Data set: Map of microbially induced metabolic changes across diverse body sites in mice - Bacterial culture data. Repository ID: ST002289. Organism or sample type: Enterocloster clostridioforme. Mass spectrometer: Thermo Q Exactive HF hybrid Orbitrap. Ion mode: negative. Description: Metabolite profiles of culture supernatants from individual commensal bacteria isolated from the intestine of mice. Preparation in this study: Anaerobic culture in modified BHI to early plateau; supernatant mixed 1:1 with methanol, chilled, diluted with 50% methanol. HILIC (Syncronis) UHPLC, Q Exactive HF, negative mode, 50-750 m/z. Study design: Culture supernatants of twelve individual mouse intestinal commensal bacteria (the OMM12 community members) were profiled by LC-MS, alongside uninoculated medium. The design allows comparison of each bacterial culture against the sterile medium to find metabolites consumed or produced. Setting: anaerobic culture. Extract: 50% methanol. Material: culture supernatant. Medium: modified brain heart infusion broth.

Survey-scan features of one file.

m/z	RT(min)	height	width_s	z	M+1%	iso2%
537.885	6.43	5.9e4	14	1	33	-
369.176	6.43	4.6e4	6	1	16	-
360.972	6.43	3.6e4	15	-	-	-
606.867	6.43	3.1e4	16	-	-	-
287.970	6.43	2.9e4	25	-	-	-
123.911	6.43	2.8e4	4	-	-	-
249.032	6.43	2.7e4	10	-	-	-
704.804	6.43	2.4e4	18	-	-	-
352.085	6.43	2.3e4	32	-	-	-
470.898	6.43	2.3e4	18	-	-	-
698.862	6.43	2.1e4	7	-	-	-
428.959	6.43	2.0e4	20	-	-	-
602.052	6.43	1.9e4	23	-	-	-
624.033	6.43	1.7e4	7	-	-	-
690.827	6.43	1.5e4	8	-	-	-
437.163	6.43	1.4e4	5	-	-	-
463.879	6.43	1.3e4	4	-	-	-
714.837	6.43	1.3e4	6	-	-	-
630.883	6.43	1.2e4	4	-	-	-
748.830	6.43	1.1e4	3	-	-	-
259.129	6.43	1.1e4	5	-	-	-
698.785	6.43	1.0e4	3	-	-	-
670.039	6.43	1.0e4	16	-	-	-
532.863	6.43	9.8e3	7	-	-	-
494.908	6.43	9.8e3	4	-	-	-
259.915	6.43	9.3e3	20	-	-	-
688.830	6.44	8.1e4	20	-	-	-
401.911	6.44	5.3e4	22	1	42	11
112.977	6.44	4.7e4	5	-	-	-
355.957	6.44	2.6e4	19	-	-	-
554.853	6.44	2.3e4	21	-	-	-
423.944	6.44	1.6e4	8	-	-	-
542.244	6.44	1.3e4	4	-	-	-
564.226	6.44	9.7e3	4	-	-	-
229.118	6.45	1.5e4	5	-	-	-
165.902	6.45	1.4e4	14	-	-	-
348.118	6.45	1.2e4	4	-	-	-
507.905	6.45	9.6e3	6	-	-	-
568.829	6.46	3.0e4	18	-	-	-
113.989	6.46	2.8e4	24	-	-	-
112.977	6.46	2.1e4	7	-	-	-
84.990	6.47	8.7e4	9	-	-	-
265.936	6.47	4.2e4	23	-	-	-
112.993	6.47	3.8e4	7	-	-	-
112.976	6.47	3.1e4	10	-	-	-
112.995	6.47	2.9e4	7	-	-	-
682.811	6.47	2.3e4	23	-	-	-
553.859	6.47	1.6e4	18	1	36	-
630.798	6.47	1.1e4	27	-	-	-
460.880	6.47	1.0e4	15	-	-	-
371.931	6.47	9.6e3	20	-	-	-
486.866	6.48	3.3e4	20	-	-	-
129.975	6.48	3.0e4	32	-	-	-
350.892	6.48	2.7e4	16	-	-	-
112.975	6.48	2.7e4	7	-	-	-
622.841	6.48	2.1e4	20	-	-	-
249.804	6.48	2.0e4	28	-	-	-
212.064	6.48	1.3e4	3	-	-	-
494.824	6.48	1.3e4	13	-	-	-
179.879	6.48	1.1e4	11	-	-	-
391.207	6.48	9.2e3	8	-	-	-
439.918	6.48	9.1e3	22	-	-	-
466.077	6.49	6.1e4	28	1	14	-
636.816	6.49	2.9e4	15	-	-	-
614.824	6.49	2.9e4	25	-	-	-
306.156	6.49	2.1e4	4	-	-	-
144.077	6.49	1.7e4	3	-	-	-
94.980	6.50	4.4e4	4	-	-	-
427.181	6.50	1.5e4	5	-	-	-
162.967	6.50	1.4e4	4	-	-	-
192.928	6.51	3.8e4	4	-	-	-
112.979	6.51	2.3e4	6	-	-	-
399.090	6.51	1.3e4	18	-	-	-
365.056	6.52	4.4e4	6	1	16	-
368.178	6.52	2.6e4	9	-	-	-
433.043	6.52	2.6e4	6	-	-	-
327.905	6.52	2.1e4	27	-	-	-
185.056	6.52	1.8e4	6	-	-	-
621.846	6.52	1.6e4	18	-	-	-
449.017	6.52	1.2e4	4	-	-	-
313.043	6.52	1.1e4	5	-	-	-
569.017	6.52	1.1e4	5	-	-	-
562.811	6.52	1.1e4	13	-	-	-
300.191	6.53	6.6e4	14	1	13	-
123.911	6.53	3.6e4	11	-	-	-
420.072	6.53	3.4e4	25	-	-	-
112.993	6.53	3.2e4	4	-	-	-
129.962	6.53	2.6e4	32	-	-	-
501.030	6.53	2.1e4	4	-	-	-
198.944	6.53	1.9e4	25	-	-	-
266.937	6.53	1.6e4	22	-	-	-
417.884	6.53	1.4e4	18	-	-	-
330.897	6.53	1.3e4	27	-	-	-
319.051	6.53	1.3e4	4	-	-	-
436.165	6.53	1.2e4	9	-	-	-
408.867	6.53	9.9e3	22	-	-	-
112.995	6.54	2.2e4	5	-	-	-
381.030	6.54	1.3e4	5	-	-	-
140.985	6.54	1.0e4	11	-	-	-
182.873	6.55	2.5e4	6	-	-	-
418.879	6.55	2.4e4	22	-	-	-
192.928	6.56	3.8e4	7	-	-	-
112.977	6.56	3.5e4	4	-	-	-
355.161	6.56	3.2e4	3	-	-	-
112.975	6.56	2.6e4	5	-	-	-
432.855	6.56	2.6e4	13	-	-	-
112.992	6.56	2.6e4	19	-	-	-
625.333	6.56	1.9e4	11	-	-	-
550.038	6.56	1.5e4	14	-	-	-
364.868	6.56	1.5e4	13	-	-	-
282.905	6.56	1.5e4	14	-	-	-
234.831	6.56	1.0e4	12	-	-	-
349.897	6.56	1.0e4	11	-	-	-
308.959	6.56	1.0e4	7	-	-	-
212.920	6.56	9.8e3	11	-	-	-
420.139	6.58	1.1e4	3	-	-	-
314.182	6.58	1.1e4	4	-	-	-
268.176	6.59	2.4e4	6	-	-	-
112.963	6.60	8.8e4	3	-	-	-
112.993	6.60	3.4e4	3	-	-	-
256.093	6.60	2.3e4	6	-	-	-
502.840	6.60	1.1e4	6	-	-	-
213.123	6.61	3.6e4	7	-	-	-
500.842	6.61	2.9e4	18	-	-	-
112.995	6.61	2.1e4	6	-	-	-
190.842	6.61	1.2e4	13	-	-	-
181.018	6.61	1.2e4	8	-	-	-
504.033	6.61	1.0e4	6	-	-	-
113.008	6.62	2.9e4	3	-	-	-
281.110	6.62	1.2e4	4	-	-	-
389.145	6.62	1.1e4	3	-	-	-
331.106	6.63	6.0e4	13	-	-	-
330.202	6.63	1.8e4	6	-	-	-
243.170	6.63	1.2e4	5	-	-	-
510.879	6.64	7.8e4	2	-	-	-
526.853	6.64	7.5e4	2	-	-	-
376.902	6.64	6.7e4	2	-	-	-
384.860	6.64	5.7e4	2	-	-	-
324.888	6.64	5.3e4	3	-	-	-
316.873	6.64	4.8e4	3	-	-	-
226.801	6.64	4.3e4	11	-	-	-
392.876	6.64	4.1e4	2	-	-	-
444.889	6.64	3.7e4	2	-	-	-
256.901	6.64	3.4e4	3	-	-	-
338.865	6.64	3.2e4	3	-	-	-
226.799	6.64	1.9e4	7	-	-	-
386.857	6.64	1.8e4	4	-	-	-
228.797	6.64	1.8e4	9	-	-	-
112.665	6.64	1.2e4	4	-	-	-
364.876	6.65	6.3e4	2	-	-	-
356.844	6.65	5.7e4	2	-	-	-
380.850	6.65	3.3e4	2	-	-	-
174.864	6.65	2.8e4	2	-	-	-
138.906	6.65	2.4e4	17	-	-	-
92.920	6.65	2.0e4	5	-	-	-
300.883	6.65	1.6e4	4	-	-	-
136.894	6.65	1.2e4	5	-	-	-
328.836	6.65	9.1e3	5	-	-	-
294.802	6.66	8.1e4	14	-	-	-
244.875	6.66	7.9e4	4	-	-	-
182.896	6.66	5.7e4	19	-	-	-
354.847	6.66	5.3e4	3	-	-	-
236.844	6.66	5.2e4	14	-	-	-
127.870	6.66	5.1e4	7	-	-	-
258.817	6.66	5.1e4	4	-	-	-
296.799	6.66	4.1e4	14	-	-	-
350.763	6.66	3.2e4	12	-	-	-
102.976	6.66	3.1e4	18	-	-	-
408.722	6.66	1.9e4	2	-	-	-
203.843	6.66	1.5e4	3	-	-	-
320.805	6.66	1.1e4	4	-	-	-
222.849	6.66	1.1e4	2	-	-	-
385.171	6.66	1.0e4	3	-	-	-
287.040	6.66	9.9e3	3	-	-	-
219.844	6.67	8.5e4	4	-	-	-
388.710	6.67	7.9e4	9	-	-	-
234.847	6.67	7.1e4	13	-	-	-
253.825	6.67	6.6e4	4	-	-	-
416.664	6.67	6.4e4	7	-	-	-
418.661	6.67	6.3e4	8	-	-	-
209.833	6.67	6.0e4	8	-	-	-
261.123	6.67	5.1e4	4	-	-	-
221.841	6.67	4.7e4	4	-	-	-
332.749	6.67	3.6e4	9	-	-	-
161.849	6.67	2.7e4	5	-	-	-
163.846	6.67	2.5e4	5	-	-	-
238.841	6.67	2.3e4	2	-	-	-
265.849	6.67	2.2e4	4	-	-	-
596.531	6.67	1.9e4	7	-	-	-
105.957	6.67	1.3e4	2	-	-	-
499.672	6.67	1.2e4	4	-	-	-
368.734	6.67	1.2e4	10	-	-	-
426.693	6.67	1.1e4	3	-	-	-
358.706	6.68	7.9e4	7	-	-	-
298.750	6.68	7.8e4	7	-	-	-
382.719	6.68	7.5e4	6	-	-	-
404.684	6.68	7.4e4	8	-	-	-
120.927	6.68	7.4e4	16	-	-	-
162.877	6.68	7.1e4	7	-	-	-
462.643	6.68	6.7e4	8	-	-	-
516.607	6.68	6.4e4	9	-	-	-
446.669	6.68	6.2e4	9	-	-	-
520.601	6.68	5.9e4	10	-	-	-
476.619	6.68	4.9e4	8	-	-	-
474.622	6.68	4.8e4	8	-	-	-
536.575	6.68	4.5e4	7	-	-	-
356.709	6.68	3.9e4	7	-	-	-
82.972	6.68	3.8e4	5	-	-	-
456.651	6.68	3.6e4	8	-	-	-
464.640	6.68	3.4e4	4	-	-	-
391.137	6.68	3.4e4	4	-	-	-
495.947	6.68	3.3e4	9	-	-	-
355.161	6.68	3.0e4	5	-	-	-
406.681	6.68	2.9e4	7	-	-	-
514.610	6.68	2.7e4	6	-	-	-
304.741	6.68	2.6e4	6	-	-	-
558.591	6.68	2.4e4	10	-	-	-
220.797	6.68	2.4e4	7	-	-	-
184.831	6.68	2.3e4	7	-	-	-
211.873	6.68	2.2e4	4	-	-	-
498.636	6.68	2.0e4	7	-	-	-
180.859	6.68	2.0e4	7	-	-	-
286.139	6.68	1.9e4	11	-	-	-
164.874	6.68	1.9e4	5	-	-	-
480.614	6.68	1.8e4	10	-	-	-
178.858	6.68	1.7e4	5	-	-	-
550.552	6.68	1.6e4	4	-	-	-
104.961	6.68	1.6e4	17	-	-	-
374.679	6.68	1.6e4	4	-	-	-
290.765	6.68	1.6e4	10	-	-	-
159.844	6.68	1.6e4	5	-	-	-
439.716	6.68	1.5e4	5	-	-	-
222.794	6.68	1.5e4	2	-	-	-
96.939	6.68	1.5e4	7	-	-	-
199.856	6.68	1.4e4	2	-	-	-
492.719	6.68	1.4e4	4	-	-	-
439.985	6.68	1.4e4	10	-	-	-
338.710	6.68	1.4e4	4	-	-	-
492.593	6.68	1.4e4	6	-	-	-
530.583	6.68	1.3e4	5	-	-	-
260.814	6.68	1.3e4	3	-	-	-
177.912	6.68	1.3e4	6	-	-	-
513.648	6.68	1.3e4	4	-	-	-
170.854	6.69	7.6e4	6	-	-	-
302.744	6.69	7.1e4	7	-	-	-
502.630	6.69	6.2e4	10	-	-	-
576.562	6.69	5.9e4	9	-	-	-
398.693	6.69	5.3e4	8	-	-	-
156.877	6.69	5.1e4	8	-	-	-
578.559	6.69	4.5e4	9	-	-	-
534.578	6.69	4.0e4	7	-	-	-
166.834	6.69	3.9e4	5	-	-	-
560.588	6.69	3.9e4	9	-	-	-
594.534	6.69	3.8e4	7	-	-	-
242.789	6.69	3.5e4	8	-	-	-
321.078	6.69	3.4e4	9	-	-	-
522.598	6.69	3.2e4	9	-	-	-
240.792	6.69	2.7e4	7	-	-	-
182.834	6.69	2.5e4	5	-	-	-
506.624	6.69	2.5e4	10	-	-	-
493.950	6.69	2.4e4	9	-	-	-
321.074	6.69	2.1e4	13	-	-	-
538.572	6.69	1.8e4	6	-	-	-
564.582	6.69	1.8e4	9	-	-	-
394.006	6.69	1.7e4	7	-	-	-
218.800	6.69	1.7e4	10	-	-	-
174.860	6.69	1.6e4	5	-	-	-
654.489	6.69	1.4e4	5	-	-	-
396.004	6.69	1.4e4	7	-	-	-
511.651	6.69	1.3e4	3	-	-	-
170.855	6.69	1.0e4	8	-	-	-
214.835	6.70	7.6e4	10	-	-	-
360.703	6.70	5.6e4	7	-	-	-
500.633	6.70	4.8e4	10	-	-	-
504.627	6.70	4.7e4	10	-	-	-
112.897	6.70	4.6e4	9	-	-	-
574.565	6.70	4.0e4	9	-	-	-
592.536	6.70	3.9e4	8	-	-	-
420.658	6.70	3.7e4	5	-	-	-
478.616	6.70	3.2e4	7	-	-	-
532.581	6.70	3.1e4	7	-	-	-
119.946	6.70	2.8e4	15	-	-	-
183.834	6.70	2.6e4	5	-	-	-
348.723	6.70	2.3e4	7	-	-	-
120.928	6.70	2.0e4	4	-	-	-
382.027	6.70	1.6e4	9	-	-	-
495.678	6.70	1.5e4	3	-	-	-
451.965	6.70	1.4e4	5	-	-	-
199.752	6.70	1.3e4	5	-	-	-
203.889	6.70	1.3e4	4	-	-	-
186.828	6.70	9.1e3	5	-	-	-
442.675	6.71	9.0e4	9	-	-	-
518.604	6.71	8.4e4	8	-	-	-
380.030	6.71	6.6e4	12	-	-	-
274.791	6.71	4.4e4	9	-	-	-
136.861	6.71	4.4e4	9	-	-	-
435.991	6.71	3.8e4	12	-	-	-
221.902	6.71	3.6e4	10	-	-	-
590.539	6.71	2.9e4	7	-	-	-
197.756	6.71	2.8e4	5	-	-	-
362.700	6.71	2.7e4	5	-	-	-
414.667	6.71	2.5e4	8	-	-	-
448.666	6.71	2.3e4	10	-	-	-
164.875	6.71	2.2e4	5	-	-	-
195.759	6.71	2.1e4	5	-	-	-
390.707	6.71	2.1e4	9	-	-	-
472.625	6.71	1.9e4	8	-	-	-
453.962	6.71	1.9e4	8	-	-	-
652.492	6.71	1.7e4	5	-	-	-
164.796	6.71	1.7e4	6	-	-	-
608.510	6.71	1.6e4	6	-	-	-
508.621	6.71	1.5e4	6	-	-	-
244.786	6.71	1.4e4	7	-	-	-
572.568	6.71	1.4e4	10	-	-	-
598.527	6.71	1.3e4	5	-	-	-
316.721	6.71	1.3e4	3	-	-	-
632.524	6.71	1.1e4	9	-	-	-
208.934	6.71	9.8e3	4	-	-	-
437.988	6.72	4.6e4	10	-	-	-
440.678	6.72	3.8e4	8	-	-	-
164.796	6.72	2.4e4	7	-	-	-
322.935	6.72	1.8e4	6	-	-	-
432.638	6.72	1.5e4	7	-	-	-
177.859	6.72	1.3e4	7	-	-	-
94.931	6.72	1.2e4	7	-	-	-
497.675	6.72	1.2e4	5	-	-	-
215.032	6.73	3.2e4	11	-	-	-
233.061	6.73	2.8e4	6	-	-	-
354.758	6.73	2.7e4	13	-	-	-
634.521	6.73	2.0e4	9	-	-	-
497.944	6.73	1.6e4	7	-	-	-
610.507	6.73	1.4e4	7	-	-	-
434.635	6.73	1.3e4	7	-	-	-
148.952	6.73	1.1e4	7	-	-	-
352.761	6.74	4.8e4	13	-	-	-
162.877	6.74	4.5e4	5	-	-	-
562.585	6.74	4.2e4	8	-	-	-
429.197	6.74	3.5e4	4	-	-	-
580.556	6.74	3.1e4	9	-	-	-
224.026	6.74	2.8e4	5	-	-	-
396.742	6.74	2.8e4	11	-	-	-
410.719	6.74	2.8e4	12	-	-	-
230.809	6.74	2.6e4	7	-	-	-
454.700	6.74	2.5e4	10	-	-	-
324.911	6.74	2.3e4	4	-	-	-
200.047	6.74	2.1e4	5	-	-	-
470.674	6.74	2.0e4	12	-	-	-
92.933	6.74	1.9e4	9	-	-	-
521.184	6.74	1.9e4	4	-	-	-
217.864	6.74	1.8e4	9	-	-	-
92.922	6.74	1.7e4	11	-	-	-
340.781	6.74	1.6e4	13	-	-	-
328.113	6.74	1.5e4	2	-	-	-
620.544	6.74	1.2e4	7	-	-	-
472.671	6.74	1.1e4	7	-	-	-
238.003	6.74	1.1e4	4	-	-	-
275.087	6.74	1.1e4	4	-	-	-
347.975	6.74	1.0e4	3	-	-	-
466.637	6.74	9.5e3	4	-	-	-
336.787	6.75	8.5e4	13	-	-	-
94.942	6.75	6.7e4	4	-	-	-
289.943	6.75	5.2e4	6	1	18	78
334.790	6.75	5.1e4	13	-	-	-
299.972	6.75	2.6e4	6	-	-	-
290.016	6.75	2.2e4	5	-	-	-
310.000	6.75	1.8e4	5	-	-	-
326.909	6.75	1.8e4	3	-	-	-
279.987	6.75	1.7e4	4	-	-	-
223.899	6.75	1.5e4	12	-	-	-
94.932	6.75	1.0e4	4	-	-	-
160.855	6.75	9.3e3	4	-	-	-
300.045	6.76	4.2e4	6	-	-	-
248.032	6.76	2.7e4	4	-	-	-
147.044	6.76	2.1e4	6	-	-	-
419.155	6.76	2.0e4	4	-	-	-
100.933	6.76	1.3e4	8	-	-	-
692.479	6.76	1.3e4	5	-	-	-
450.706	6.76	1.2e4	7	-	-	-
302.149	6.76	1.1e4	4	-	-	-
83.025	6.76	1.0e4	5	-	-	-
146.923	6.76	9.5e3	6	-	-	-
57.975	6.77	4.6e4	4	-	-	-
183.847	6.77	4.1e4	5	-	-	-
185.844	6.77	2.8e4	5	-	-	-
102.976	6.77	2.2e4	12	-	-	-
165.018	6.77	9.4e3	4	-	-	-
206.039	6.77	9.4e3	2	-	-	-
170.872	6.77	9.1e3	7	-	-	-
394.745	6.78	4.2e4	10	-	-	-
204.042	6.78	2.7e4	5	-	-	-
412.716	6.78	2.3e4	13	-	-	-
633.323	6.78	2.2e4	8	-	-	-
341.145	6.78	2.1e4	3	-	-	-
553.905	6.78	1.7e4	12	-	-	-
525.246	6.78	1.6e4	6	-	-	-
356.755	6.78	1.4e4	10	-	-	-
358.003	6.78	1.3e4	7	-	-	-
618.547	6.78	1.1e4	6	-	-	-
94.919	6.78	1.1e4	7	-	-	-
300.119	6.79	5.4e4	4	-	-	-
